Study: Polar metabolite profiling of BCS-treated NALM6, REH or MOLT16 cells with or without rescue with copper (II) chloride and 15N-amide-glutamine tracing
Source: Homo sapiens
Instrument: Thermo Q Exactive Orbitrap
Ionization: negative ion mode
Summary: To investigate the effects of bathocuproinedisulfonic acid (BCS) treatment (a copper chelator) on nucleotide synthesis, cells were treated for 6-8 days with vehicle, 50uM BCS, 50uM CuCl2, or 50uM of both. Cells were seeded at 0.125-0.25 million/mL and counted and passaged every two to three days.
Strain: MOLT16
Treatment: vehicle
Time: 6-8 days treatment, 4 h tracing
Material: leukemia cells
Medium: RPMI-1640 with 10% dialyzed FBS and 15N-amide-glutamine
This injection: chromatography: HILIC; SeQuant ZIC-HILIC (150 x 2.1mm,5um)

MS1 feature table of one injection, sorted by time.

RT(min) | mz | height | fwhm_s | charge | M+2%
7.46 | 406.992 | 2.2e5 | 6 | - | -
7.46 | 625.951 | 2.0e5 | 8 | - | -
7.46 | 278.984 | 1.6e5 | 3 | - | -
7.46 | 277.944 | 1.6e5 | 6 | - | -
7.46 | 321.986 | 1.5e5 | 4 | - | -
7.46 | 261.214 | 1.5e5 | 6 | - | -
7.47 | 198.006 | 1.6e5 | 6 | - | -
7.49 | 790.939 | 2.2e6 | 7 | 1 | -
7.49 | 812.921 | 2.8e5 | 7 | - | -
7.49 | 154.964 | 2.4e5 | 7 | - | -
7.49 | 395.168 | 2.0e5 | 9 | - | -
7.49 | 428.933 | 1.5e5 | 8 | - | -
7.51 | 514.030 | 1.5e5 | 10 | - | -
7.51 | 99.009 | 1.9e6 | 6 | - | -
7.51 | 242.029 | 1.9e6 | 9 | 1 | 8
7.51 | 135.058 | 1.4e6 | 6 | - | -
7.51 | 228.997 | 6.9e5 | 13 | - | -
7.51 | 132.058 | 6.5e5 | 6 | - | -
7.51 | 164.990 | 4.2e5 | 16 | - | -
7.51 | 148.053 | 2.7e5 | 25 | - | -
7.51 | 120.058 | 2.4e5 | 16 | - | -
7.51 | 114.021 | 2.3e5 | 81 | - | -
7.51 | 189.092 | 2.0e5 | 12 | - | -
7.51 | 260.055 | 1.8e5 | 15 | - | -
7.51 | 135.988 | 1.8e5 | 9 | - | -
7.51 | 122.038 | 1.7e5 | 19 | - | -
7.51 | 143.036 | 1.6e5 | 25 | - | -
7.51 | 213.080 | 1.5e5 | 37 | - | -
7.54 | 304.036 | 2.0e6 | 3 | - | -
7.54 | 289.030 | 1.7e6 | 9 | 1 | 6
7.54 | 397.041 | 1.4e6 | 7 | 1 | -
7.54 | 265.057 | 1.3e6 | 11 | 1 | -
7.54 | 80.965 | 1.1e6 | 7 | - | -
7.54 | 167.006 | 1.1e6 | 41 | - | -
7.54 | 119.037 | 1.0e6 | 10 | - | -
7.54 | 293.052 | 7.7e5 | 6 | - | -
7.54 | 453.090 | 6.8e5 | 6 | 1 | -
7.54 | 243.052 | 6.8e5 | 11 | - | -
7.54 | 275.042 | 6.7e5 | 6 | - | -
7.54 | 153.021 | 6.7e5 | 9 | - | -
7.54 | 460.079 | 6.1e5 | 5 | - | -
7.54 | 287.059 | 5.6e5 | 10 | - | -
7.54 | 259.046 | 5.3e5 | 35 | - | -
7.54 | 71.014 | 5.3e5 | 28 | - | -
7.54 | 215.021 | 5.2e5 | 10 | - | -
7.54 | 152.037 | 4.7e5 | 37 | - | -
7.54 | 113.026 | 4.5e5 | 12 | - | -
7.54 | 245.040 | 4.0e5 | 5 | - | -
7.54 | 172.959 | 4.0e5 | 16 | - | -
7.54 | 283.265 | 4.0e5 | 16 | - | -
7.54 | 303.037 | 3.9e5 | 7 | - | -
7.54 | 319.988 | 3.9e5 | 11 | - | -
7.54 | 166.056 | 3.8e5 | 16 | - | -
7.54 | 230.068 | 3.6e5 | 12 | - | -
7.54 | 298.003 | 3.6e5 | 6 | 1 | -
7.54 | 247.047 | 3.6e5 | 6 | - | -
7.54 | 106.997 | 3.5e5 | 12 | - | -
7.54 | 242.177 | 3.3e5 | 16 | - | -
7.54 | 405.048 | 3.1e5 | 3 | - | -
7.54 | 219.052 | 3.1e5 | 7 | - | -
7.54 | 102.020 | 3.0e5 | 26 | - | -
7.54 | 277.057 | 2.8e5 | 16 | - | -
7.54 | 125.026 | 2.5e5 | 15 | - | -
7.54 | 487.096 | 2.4e5 | 12 | 1 | -
7.54 | 144.032 | 2.3e5 | 29 | - | -
7.54 | 248.078 | 2.3e5 | 6 | - | -
7.54 | 183.001 | 1.9e5 | 13 | - | -
7.54 | 170.047 | 1.8e5 | 20 | - | -
7.54 | 131.000 | 1.8e5 | 10 | - | -
7.54 | 187.074 | 1.7e5 | 13 | - | -
7.54 | 158.047 | 1.6e5 | 10 | - | -
7.54 | 212.058 | 1.6e5 | 10 | - | -
7.54 | 207.024 | 1.6e5 | 37 | - | -
7.54 | 389.074 | 1.6e5 | 11 | - | -
7.54 | 469.085 | 1.5e5 | 18 | - | -
7.54 | 156.032 | 1.5e5 | 13 | - | -
7.54 | 182.996 | 1.5e5 | 7 | - | -
7.56 | 74.025 | 4.9e5 | 38 | - | -
7.56 | 135.022 | 1.5e5 | 25 | - | -
7.61 | 304.036 | 2.4e6 | 3 | - | -
7.61 | 320.044 | 1.8e6 | 3 | 1 | -
7.61 | 106.024 | 1.6e6 | 10 | - | -
7.61 | 99.009 | 1.5e6 | 32 | - | -
7.61 | 374.078 | 8.6e5 | 3 | - | -
7.61 | 323.043 | 8.1e5 | 3 | 1 | -
7.61 | 233.048 | 7.4e5 | 3 | - | -
7.61 | 189.023 | 7.2e5 | 6 | - | -
7.61 | 476.086 | 7.2e5 | 3 | 1 | -
7.61 | 277.038 | 6.6e5 | 3 | - | -
7.61 | 112.990 | 5.5e5 | 9 | - | -
7.61 | 297.047 | 4.9e5 | 3 | - | -
7.61 | 531.117 | 4.7e5 | 3 | 1 | -
7.61 | 398.058 | 4.7e5 | 21 | - | -
7.61 | 253.003 | 4.5e5 | 4 | - | -
7.61 | 319.047 | 4.0e5 | 3 | - | -
7.61 | 131.017 | 3.8e5 | 6 | - | -
7.61 | 365.036 | 3.7e5 | 4 | - | -
7.61 | 107.025 | 3.7e5 | 9 | - | -
7.61 | 105.024 | 3.6e5 | 7 | - | -
7.61 | 392.037 | 3.2e5 | 3 | - | -
7.61 | 105.024 | 3.0e5 | 7 | - | -
7.61 | 355.053 | 2.7e5 | 8 | - | -
7.61 | 104.992 | 2.6e5 | 7 | - | -
7.61 | 249.043 | 2.5e5 | 4 | - | -
7.61 | 475.090 | 2.3e5 | 10 | - | -
7.61 | 301.068 | 2.1e5 | 11 | - | -
7.61 | 276.041 | 2.0e5 | 4 | - | -
7.61 | 92.026 | 1.8e5 | 16 | - | -
7.61 | 279.036 | 1.7e5 | 4 | - | -
7.61 | 322.059 | 1.6e5 | 11 | - | -
7.61 | 458.904 | 1.6e5 | 4 | - | -
7.61 | 232.052 | 1.5e5 | 4 | - | -
7.61 | 286.920 | 1.5e5 | 3 | - | -
7.64 | 166.016 | 3.2e5 | 65 | - | -
7.64 | 96.009 | 1.8e5 | 15 | - | -
7.64 | 214.037 | 1.5e5 | 23 | - | -
7.66 | 229.987 | 1.0e6 | 3 | - | -
7.66 | 136.053 | 1.5e5 | 9 | - | -
7.66 | 130.043 | 1.5e5 | 9 | - | -
7.66 | 474.088 | 1.4e5 | 18 | - | -
7.69 | 99.020 | 2.3e5 | 50 | - | -
7.69 | 82.030 | 2.1e5 | 20 | - | -
7.69 | 118.043 | 1.5e5 | 12 | - | -
7.70 | 479.086 | 3.7e5 | 6 | 1 | -
7.71 | 229.987 | 1.5e6 | 3 | - | -
7.71 | 350.976 | 8.9e5 | 3 | 1 | -
7.71 | 131.019 | 5.1e5 | 4 | - | -
7.71 | 275.980 | 4.0e5 | 3 | - | -
7.71 | 273.977 | 3.9e5 | 4 | - | -
7.71 | 230.011 | 3.3e5 | 3 | - | -
7.71 | 151.997 | 2.7e5 | 6 | - | -
7.71 | 416.947 | 2.5e5 | 3 | - | -
7.71 | 275.004 | 1.9e5 | 4 | - | -
7.71 | 261.981 | 1.9e5 | 6 | - | -
7.71 | 153.994 | 1.8e5 | 6 | - | -
7.73 | 218.036 | 1.9e6 | 6 | - | -
7.73 | 390.037 | 7.5e5 | 4 | - | -
7.73 | 392.037 | 4.0e5 | 3 | - | -
7.73 | 322.047 | 2.6e5 | 10 | - | -
7.73 | 347.044 | 1.6e5 | 11 | - | -
7.78 | 257.031 | 1.7e6 | 11 | - | -
7.78 | 419.066 | 4.6e5 | 7 | - | -
7.78 | 294.084 | 2.7e5 | 9 | - | -
7.78 | 324.066 | 2.3e5 | 22 | - | -
7.78 | 425.058 | 2.0e5 | 16 | 1 | -
7.78 | 575.107 | 1.8e5 | 10 | - | -
7.81 | 130.023 | 4.4e5 | 6 | - | -
7.81 | 381.032 | 3.2e5 | 3 | - | -
7.81 | 160.027 | 2.0e5 | 13 | - | -
7.81 | 157.016 | 1.4e5 | 10 | - | -
7.83 | 115.078 | 1.7e5 | 25 | - | -
7.86 | 88.004 | 2.3e6 | 6 | - | -
7.86 | 192.053 | 6.5e5 | 15 | - | -
7.86 | 189.053 | 5.5e5 | 29 | - | -
7.86 | 151.998 | 4.6e5 | 6 | - | -
7.86 | 183.031 | 2.8e5 | 13 | - | -
7.86 | 225.042 | 1.8e5 | 6 | - | -
7.86 | 258.034 | 1.6e5 | 12 | - | -
7.88 | 323.063 | 2.0e6 | 22 | - | -
7.88 | 304.049 | 6.4e5 | 10 | - | -
7.88 | 130.024 | 4.7e5 | 6 | - | -
7.88 | 401.058 | 4.0e5 | 22 | - | -
7.88 | 404.064 | 3.4e5 | 14 | - | -
7.88 | 291.009 | 2.9e5 | 14 | - | -
7.88 | 272.089 | 2.5e5 | 10 | - | -
7.88 | 383.066 | 2.3e5 | 4 | - | -
7.88 | 229.036 | 2.3e5 | 10 | - | -
7.88 | 404.046 | 2.2e5 | 22 | - | -
7.88 | 460.092 | 2.1e5 | 10 | - | -
7.88 | 183.042 | 1.9e5 | 18 | - | -
7.88 | 286.057 | 1.9e5 | 16 | - | -
7.88 | 377.074 | 1.9e5 | 14 | - | -
7.88 | 294.010 | 1.7e5 | 14 | - | -
7.88 | 485.127 | 1.4e5 | 17 | - | -
7.90 | 523.076 | 2.8e5 | 15 | - | -
7.90 | 625.950 | 1.9e5 | 10 | - | -
7.90 | 486.111 | 1.5e5 | 15 | - | -
7.90 | 522.094 | 1.5e5 | 10 | - | -
7.91 | 106.042 | 1.1e6 | 12 | - | -
7.91 | 92.026 | 2.4e5 | 10 | - | -
7.91 | 95.025 | 1.6e5 | 10 | - | -
7.91 | 122.038 | 1.5e5 | 9 | - | -
7.91 | 134.038 | 1.5e5 | 10 | - | -
7.96 | 406.044 | 1.7e6 | 4 | 1 | 26
7.96 | 305.052 | 6.4e5 | 7 | - | -
7.96 | 504.082 | 5.2e5 | 9 | 1 | -
7.96 | 294.994 | 4.7e5 | 4 | - | -
7.96 | 422.004 | 3.9e5 | 4 | - | -
7.96 | 424.055 | 3.9e5 | 6 | - | -
7.96 | 185.988 | 3.8e5 | 12 | - | -
7.96 | 249.043 | 3.7e5 | 5 | - | -
7.96 | 409.026 | 3.3e5 | 6 | - | -
7.96 | 790.938 | 3.2e5 | 6 | - | -
7.96 | 364.069 | 2.7e5 | 6 | 1 | -
7.96 | 330.047 | 2.5e5 | 6 | - | -
7.96 | 275.998 | 2.2e5 | 4 | - | -
7.96 | 303.052 | 2.2e5 | 10 | - | -
7.96 | 423.071 | 2.0e5 | 9 | - | -
7.96 | 379.081 | 1.5e5 | 7 | - | -
7.96 | 478.103 | 1.5e5 | 9 | - | -
7.96 | 392.065 | 1.5e5 | 13 | - | -
7.96 | 373.022 | 1.4e5 | 11 | - | -
7.97 | 403.033 | 3.4e5 | 4 | - | -
7.97 | 325.999 | 2.6e5 | 12 | - | -
7.98 | 403.061 | 2.3e6 | 12 | - | -
7.98 | 209.031 | 1.6e6 | 9 | - | -
7.98 | 409.044 | 1.6e6 | 4 | 1 | 7
7.98 | 381.079 | 1.3e6 | 13 | 1 | 2
7.98 | 382.064 | 1.3e6 | 14 | - | -
7.98 | 162.042 | 1.3e6 | 35 | - | -
7.98 | 201.042 | 1.1e6 | 7 | - | -
7.98 | 408.060 | 9.2e5 | 4 | 1 | -
7.98 | 331.049 | 9.0e5 | 7 | 1 | -
7.98 | 86.025 | 9.0e5 | 10 | - | -
7.98 | 229.977 | 8.9e5 | 7 | - | -
7.98 | 118.016 | 8.5e5 | 7 | - | -
7.98 | 389.054 | 7.6e5 | 4 | - | -
7.98 | 505.066 | 6.6e5 | 4 | 1 | -
7.98 | 346.079 | 6.1e5 | 10 | 1 | -
7.98 | 159.031 | 6.1e5 | 9 | - | -
7.98 | 405.060 | 6.0e5 | 4 | 1 | 51
7.98 | 234.063 | 5.7e5 | 6 | - | -
7.98 | 151.998 | 5.6e5 | 10 | - | -
7.98 | 303.036 | 5.5e5 | 7 | - | -
7.98 | 262.058 | 5.3e5 | 13 | - | -
7.98 | 364.053 | 5.2e5 | 16 | - | -
7.98 | 334.059 | 5.0e5 | 9 | - | -
7.98 | 218.032 | 4.8e5 | 22 | - | -
7.98 | 405.048 | 4.8e5 | 4 | - | -
7.98 | 189.005 | 4.5e5 | 7 | - | -
7.98 | 168.014 | 4.4e5 | 31 | - | -
7.98 | 155.994 | 4.2e5 | 10 | - | -
7.98 | 232.047 | 3.9e5 | 7 | - | -
7.98 | 302.052 | 3.8e5 | 5 | - | -
7.98 | 319.048 | 3.7e5 | 3 | - | -
7.98 | 399.090 | 3.6e5 | 7 | - | -
7.98 | 128.001 | 3.5e5 | 24 | - | -
7.98 | 616.087 | 3.1e5 | 13 | - | -
7.98 | 350.054 | 3.1e5 | 8 | - | -
7.98 | 233.048 | 2.9e5 | 5 | - | -
7.98 | 217.036 | 2.8e5 | 6 | - | -
7.98 | 202.037 | 2.7e5 | 22 | - | -
7.98 | 427.055 | 2.7e5 | 6 | - | -
7.98 | 204.052 | 2.6e5 | 10 | - | -
7.98 | 132.032 | 2.3e5 | 10 | - | -
7.98 | 400.074 | 2.3e5 | 7 | - | -
7.98 | 389.066 | 2.3e5 | 10 | - | -
7.98 | 164.058 | 2.2e5 | 7 | - | -
7.98 | 245.031 | 2.2e5 | 7 | - | -
7.98 | 170.011 | 2.2e5 | 19 | - | -
7.98 | 402.049 | 2.2e5 | 5 | - | -
7.98 | 217.017 | 2.2e5 | 6 | - | -
7.98 | 449.075 | 2.1e5 | 7 | - | -
7.98 | 207.025 | 2.1e5 | 6 | - | -
7.98 | 421.044 | 2.0e5 | 4 | - | -
7.98 | 318.064 | 2.0e5 | 10 | - | -
7.98 | 154.949 | 2.0e5 | 6 | - | -
7.98 | 423.059 | 1.9e5 | 12 | - | -
7.98 | 372.972 | 1.9e5 | 6 | - | -
7.98 | 270.008 | 1.9e5 | 8 | - | -
7.98 | 426.071 | 1.8e5 | 7 | - | -
7.98 | 503.085 | 1.8e5 | 11 | - | -
7.98 | 520.076 | 1.8e5 | 9 | - | -
7.98 | 216.033 | 1.7e5 | 10 | - | -
7.98 | 290.069 | 1.6e5 | 4 | - | -
7.98 | 263.041 | 1.6e5 | 7 | - | -
7.98 | 277.944 | 1.5e5 | 7 | - | -
7.98 | 243.063 | 1.5e5 | 11 | - | -
7.98 | 332.044 | 1.5e5 | 7 | - | -
7.98 | 328.068 | 1.5e5 | 10 | - | -
7.98 | 421.056 | 1.5e5 | 18 | - | -
7.98 | 319.079 | 1.4e5 | 25 | - | -
8.00 | 292.068 | 2.6e5 | 17 | - | -
8.00 | 419.036 | 1.6e5 | 15 | - | -
8.00 | 80.965 | 1.6e6 | 28 | - | -
8.00 | 87.009 | 1.6e6 | 10 | - | -
8.00 | 110.026 | 5.7e5 | 37 | - | -
8.00 | 112.990 | 4.8e5 | 18 | - | -
8.00 | 98.025 | 4.5e5 | 57 | - | -
8.00 | 100.041 | 4.2e5 | 31 | - | -
8.00 | 76.970 | 3.8e5 | 10 | - | -
8.00 | 81.046 | 3.2e5 | 37 | - | -
8.00 | 95.980 | 2.3e5 | 10 | - | -
8.00 | 357.095 | 2.1e5 | 14 | - | -
8.00 | 96.978 | 1.5e5 | 32 | - | -
8.03 | 362.042 | 2.4e6 | 3 | - | -
8.03 | 378.049 | 2.2e6 | 3 | 1 | 36
8.03 | 133.016 | 1.7e6 | 10 | - | -
8.03 | 327.048 | 1.2e6 | 7 | - | -
8.03 | 380.065 | 8.6e5 | 8 | 1 | -
8.03 | 477.070 | 8.0e5 | 6 | 1 | -
8.03 | 375.038 | 7.9e5 | 3 | - | -
8.03 | 433.080 | 7.5e5 | 9 | 1 | -
8.03 | 361.058 | 6.4e5 | 6 | - | -
8.03 | 276.041 | 5.8e5 | 3 | - | -
8.03 | 377.053 | 5.1e5 | 6 | - | -
8.03 | 336.075 | 3.5e5 | 6 | - | -
8.03 | 345.028 | 2.7e5 | 3 | - | -
8.03 | 379.069 | 2.3e5 | 11 | - | -
8.03 | 333.028 | 2.2e5 | 8 | - | -
8.03 | 379.033 | 2.2e5 | 6 | - | -
8.03 | 432.084 | 2.2e5 | 6 | - | -
8.03 | 393.050 | 2.0e5 | 3 | - | -
8.03 | 374.042 | 1.9e5 | 7 | - | -
8.03 | 476.073 | 1.8e5 | 9 | - | -
8.03 | 495.081 | 1.8e5 | 9 | - | -
8.03 | 376.033 | 1.6e5 | 9 | - | -
8.03 | 89.008 | 1.4e5 | 9 | - | -
8.03 | 397.007 | 1.4e5 | 7 | - | -
8.03 | 348.039 | 1.4e5 | 7 | - | -
8.05 | 153.068 | 5.4e5 | 10 | - | -
8.05 | 82.030 | 3.0e5 | 25 | - | -
8.05 | 96.970 | 2.8e5 | 22 | - | -
8.05 | 132.058 | 1.6e5 | 6 | - | -
8.05 | 152.061 | 1.5e5 | 6 | - | -
8.08 | 320.063 | 9.9e5 | 8 | - | -
8.08 | 376.051 | 7.1e5 | 4 | - | -
8.08 | 255.063 | 4.0e5 | 6 | - | -
8.08 | 222.063 | 2.5e5 | 8 | - | -
8.08 | 266.999 | 2.2e5 | 15 | - | -
8.08 | 328.052 | 1.7e5 | 9 | 1 | -
8.08 | 370.063 | 1.7e5 | 6 | - | -
8.12 | 362.085 | 1.7e5 | 4 | - | -
8.15 | 373.070 | 1.6e6 | 5 | 1 | -
8.15 | 353.090 | 5.8e5 | 7 | 1 | -
8.15 | 229.960 | 4.5e5 | 8 | - | -
8.15 | 372.074 | 3.8e5 | 5 | - | -
8.15 | 189.023 | 3.8e5 | 18 | - | -
8.15 | 402.992 | 3.7e5 | 10 | - | -
8.15 | 393.080 | 3.6e5 | 6 | - | -
8.15 | 219.176 | 3.2e5 | 9 | - | -
8.15 | 247.064 | 1.9e5 | 10 | - | -
8.15 | 213.080 | 1.7e5 | 13 | - | -
8.15 | 231.033 | 1.7e5 | 8 | - | -
8.15 | 403.556 | 1.6e5 | 7 | - | -
8.15 | 248.078 | 1.5e5 | 4 | - | -
8.15 | 96.009 | 1.5e5 | 4 | - | -
8.18 | 365.084 | 1.8e6 | 8 | 1 | -
8.18 | 195.052 | 1.3e6 | 9 | - | -
8.18 | 109.042 | 8.7e5 | 9 | - | -
8.18 | 367.070 | 5.3e5 | 8 | - | -
8.18 | 246.063 | 4.7e5 | 7 | - | -
8.18 | 153.032 | 4.5e5 | 12 | - | -
8.18 | 219.052 | 3.0e5 | 9 | - | -
8.18 | 446.991 | 3.0e5 | 12 | - | -
8.18 | 156.014 | 2.8e5 | 85 | - | -
8.18 | 275.003 | 2.5e5 | 11 | - | -
8.18 | 157.063 | 2.4e5 | 9 | - | -
8.18 | 392.096 | 2.3e5 | 9 | - | -
8.18 | 352.094 | 2.0e5 | 7 | - | -
8.18 | 185.113 | 1.9e5 | 18 | - | -
8.18 | 377.035 | 1.8e5 | 9 | - | -
8.18 | 182.076 | 1.8e5 | 7 | - | -
8.18 | 321.066 | 1.6e5 | 16 | - | -
8.18 | 262.018 | 1.6e5 | 10 | - | -
8.18 | 144.032 | 1.5e5 | 6 | - | -
8.18 | 177.032 | 1.4e5 | 9 | - | -
8.20 | 387.067 | 1.5e5 | 9 | - | -
8.20 | 345.076 | 2.4e5 | 10 | - | -
8.20 | 375.086 | 1.6e5 | 9 | 1 | -
8.22 | 364.992 | 1.9e6 | 3 | - | -
8.22 | 369.014 | 1.3e6 | 9 | 1 | 2
8.22 | 291.054 | 1.2e6 | 8 | 1 | -
8.22 | 229.987 | 5.4e5 | 4 | - | -
8.22 | 274.001 | 4.9e5 | 4 | - | -
8.22 | 349.015 | 3.4e5 | 12 | 1 | -
8.22 | 353.009 | 3.3e5 | 14 | 1 | -
8.22 | 290.057 | 3.1e5 | 8 | - | -
8.22 | 350.976 | 2.9e5 | 7 | - | -
8.22 | 275.980 | 2.1e5 | 4 | - | -
8.22 | 273.977 | 2.0e5 | 3 | - | -
8.22 | 293.070 | 1.9e5 | 7 | - | -
8.22 | 586.993 | 1.8e5 | 6 | - | -
8.22 | 395.177 | 1.5e5 | 6 | - | -
8.23 | 349.040 | 1.3e6 | 10 | - | -
8.23 | 233.155 | 1.6e5 | 8 | - | -
8.24 | 336.062 | 2.1e6 | 12 | - | -
8.24 | 338.078 | 2.3e5 | 12 | - | -
8.24 | 515.036 | 1.6e5 | 13 | - | -
8.25 | 181.073 | 1.9e6 | 15 | - | -
8.25 | 339.074 | 9.9e5 | 10 | 1 | -
8.25 | 329.073 | 6.9e5 | 3 | - | -
8.25 | 106.042 | 4.4e5 | 4 | - | -
8.25 | 356.056 | 1.7e5 | 15 | - | -
8.27 | 245.044 | 3.4e5 | 6 | - | -
8.30 | 133.016 | 2.5e6 | 10 | - | -
8.30 | 75.009 | 2.2e6 | 7 | - | -
8.30 | 299.062 | 1.9e6 | 3 | - | -
8.30 | 104.008 | 1.6e6 | 9 | - | -
8.30 | 355.053 | 1.3e6 | 3 | - | -
8.30 | 329.073 | 1.3e6 | 3 | - | -
8.30 | 226.997 | 9.3e5 | 3 | - | -
8.30 | 311.069 | 2.6e5 | 8 | - | -
8.30 | 341.975 | 2.5e5 | 6 | - | -
8.30 | 83.014 | 2.5e5 | 9 | - | -
8.30 | 249.043 | 2.4e5 | 7 | - | -
8.30 | 339.064 | 2.0e5 | 13 | - | -
8.30 | 357.068 | 1.7e5 | 4 | - | -
8.32 | 117.021 | 1.1e6 | 16 | - | -
8.32 | 88.988 | 4.9e5 | 9 | - | -
